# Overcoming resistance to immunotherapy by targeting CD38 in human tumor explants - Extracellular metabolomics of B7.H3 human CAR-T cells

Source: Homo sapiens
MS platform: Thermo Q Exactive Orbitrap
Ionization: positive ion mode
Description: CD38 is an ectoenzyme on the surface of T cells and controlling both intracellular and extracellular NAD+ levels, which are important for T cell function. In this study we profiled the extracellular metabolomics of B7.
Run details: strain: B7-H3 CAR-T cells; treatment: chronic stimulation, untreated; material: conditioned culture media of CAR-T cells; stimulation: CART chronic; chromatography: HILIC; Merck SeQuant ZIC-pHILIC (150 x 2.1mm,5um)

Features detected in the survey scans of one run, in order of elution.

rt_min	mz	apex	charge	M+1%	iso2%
0.10	98.071	2.9e6	-	-	-
0.10	137.082	2.0e6	-	-	-
0.10	85.076	1.5e6	-	-	-
0.10	101.071	1.4e6	-	-	-
0.10	97.076	1.1e6	-	-	-
0.10	145.097	8.0e5	-	-	-
0.10	103.087	7.6e5	-	-	-
0.10	168.113	5.8e5	-	-	-
0.10	117.066	5.2e5	-	-	-
0.10	155.093	5.1e5	-	-	-
0.10	141.077	4.6e5	-	-	-
0.10	119.082	3.8e5	-	-	-
0.40	103.087	2.4e6	-	-	-
0.40	126.103	1.0e6	-	-	-
0.40	87.092	5.8e5	-	-	-
0.40	153.114	4.6e5	-	-	-
0.54	73.076	3.5e6	-	-	-
0.54	140.082	2.6e6	-	-	-
0.54	137.082	2.5e6	-	-	-
0.54	101.071	1.8e6	-	-	-
0.54	97.076	1.5e6	-	-	-
0.54	154.098	1.3e6	-	-	-
0.54	145.097	8.5e5	-	-	-
0.54	123.067	8.1e5	-	-	-
0.54	139.098	7.5e5	-	-	-
0.54	155.093	6.9e5	-	-	-
0.54	181.109	6.7e5	-	-	-
0.54	117.066	6.5e5	-	-	-
0.54	169.109	5.8e5	-	-	-
0.54	141.077	5.7e5	-	-	-
0.54	150.103	4.9e5	-	-	-
0.54	177.114	4.7e5	-	-	-
0.54	206.104	4.7e5	-	-	-
0.54	197.104	4.2e5	-	-	-
0.54	87.055	4.1e5	-	-	-
0.54	232.119	3.9e5	-	-	-
0.54	142.061	3.7e5	-	-	-
0.54	209.104	3.7e5	-	-	-
0.66	98.071	3.3e6	-	-	-
0.66	101.071	1.5e6	-	-	-
